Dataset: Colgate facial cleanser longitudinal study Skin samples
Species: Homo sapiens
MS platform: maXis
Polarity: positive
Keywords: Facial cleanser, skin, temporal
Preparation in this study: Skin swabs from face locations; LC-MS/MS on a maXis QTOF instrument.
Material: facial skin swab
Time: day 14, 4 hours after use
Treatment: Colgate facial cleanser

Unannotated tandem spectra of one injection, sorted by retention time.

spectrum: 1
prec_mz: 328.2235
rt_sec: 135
m/z (Th)	abundance
328.2231	1000
133.0825	340
310.2068	292
229.1516	279
212.1531	263
216.1539	260
136.0724	247
177.0762	240
285.2858	240
130.0870	237
290.0319	231
113.0730	228
134.0934	224
253.0342	221
211.0990	215
184.1009	212
215.1160	208
269.1331	199

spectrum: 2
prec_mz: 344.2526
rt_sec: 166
m/z (Th)	abundance
213.1646	1000
86.0992	917
181.0513	516
185.1639	425
344.2482	316
342.2397	304
127.0871	265
189.0933	248
186.1674	239
282.0646	239
166.0879	230
233.0570	212
170.0632	201
184.1188	198
199.1201	183
215.1338	183
87.0983	180
163.0796	180

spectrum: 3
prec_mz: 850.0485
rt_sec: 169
m/z (Th)	abundance
808.0004	1000
850.0573	380
675.9900	247
808.9909	230
451.9648	109
583.9937	82
543.9581	78
523.9511	61
320.9171	60
349.1731	60
236.9625	58
205.0957	53
356.2047	51
339.9288	50
571.6072	47
370.1540	45
299.9337	43
602.2355	42

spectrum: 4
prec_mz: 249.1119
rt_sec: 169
m/z (Th)	abundance
249.1142	1000
187.0746	161
99.0769	128
185.0616	116
166.0550	106
145.1007	100
184.0711	94
193.0839	94
177.1023	87
221.1183	67
156.0690	65

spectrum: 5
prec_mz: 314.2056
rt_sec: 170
m/z (Th)	abundance
314.2050	1000
239.1673	498
296.1808	383
155.0780	252
122.0284	230
151.0329	224
266.2664	195
179.0644	192
183.2152	188
235.1385	185
241.1464	185
254.1141	182
297.1577	182
166.0881	176
264.1022	176
209.1588	172
297.1818	172
233.0881	169

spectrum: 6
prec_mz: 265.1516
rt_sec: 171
m/z (Th)	abundance
249.1116	1000
265.1493	791
194.1189	476
120.0809	225
87.0975	131
117.0690	131
155.9688	127
160.0525	122
219.0982	110
225.1175	105
204.0701	98
218.1347	96
191.1167	91
167.0988	87
218.0826	82
151.0944	71
237.1145	68
150.1291	63

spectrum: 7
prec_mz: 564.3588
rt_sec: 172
m/z (Th)	abundance
564.3640	1000
547.3290	425
133.0864	422
548.3481	135
221.1396	118
148.0657	109
169.0585	76
307.1537	75
327.2011	73
234.0894	70
266.1409	66
336.2035	63
111.0732	61
354.1133	57
506.1821	55
134.0461	54
231.0973	54
289.1413	54

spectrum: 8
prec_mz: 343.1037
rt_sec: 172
m/z (Th)	abundance
181.0488	1000
213.1609	630
185.1626	298
325.0878	173
86.0959	170
183.1042	120
231.1787	120
265.1123	106
97.0285	102
324.2941	102
291.2036	97
326.0881	96
181.0163	93
182.0496	91
145.0396	85
298.1622	85
99.0376	82
149.0135	82

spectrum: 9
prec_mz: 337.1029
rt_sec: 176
m/z (Th)	abundance
210.1196	1000
317.1552	901
180.0832	861
125.1332	673
279.1198	673
221.1488	594
279.1551	544
256.1497	535
189.0717	515
295.2125	515
247.2455	495
159.0880	485
275.1578	475
307.1054	465
137.0237	455
303.2326	446
211.1465	406
148.0610	297

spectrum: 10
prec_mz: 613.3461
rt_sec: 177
m/z (Th)	abundance
613.3420	1000
303.0915	77
108.0599	66
255.0150	63
351.1855	60
365.1426	60
120.0804	57
367.2024	57
169.1036	56
169.1392	56
194.0480	55
371.1414	55
538.2798	54
426.1654	52
280.1634	50
252.0902	49
342.1589	49
604.3212	48

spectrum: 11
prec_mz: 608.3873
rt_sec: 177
m/z (Th)	abundance
608.3948	1000
89.0588	325
591.3611	299
267.1580	293
133.0972	253
372.1060	204
356.1331	198
547.2423	195
353.1643	193
185.1258	187
197.0290	175
578.2980	175
200.1474	172
223.1116	172
176.1136	170
226.1119	170
378.0768	170
276.1285	164

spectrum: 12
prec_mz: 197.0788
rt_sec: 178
m/z (Th)	abundance
197.0815	1000
179.0671	166
93.0703	114
152.1009	101
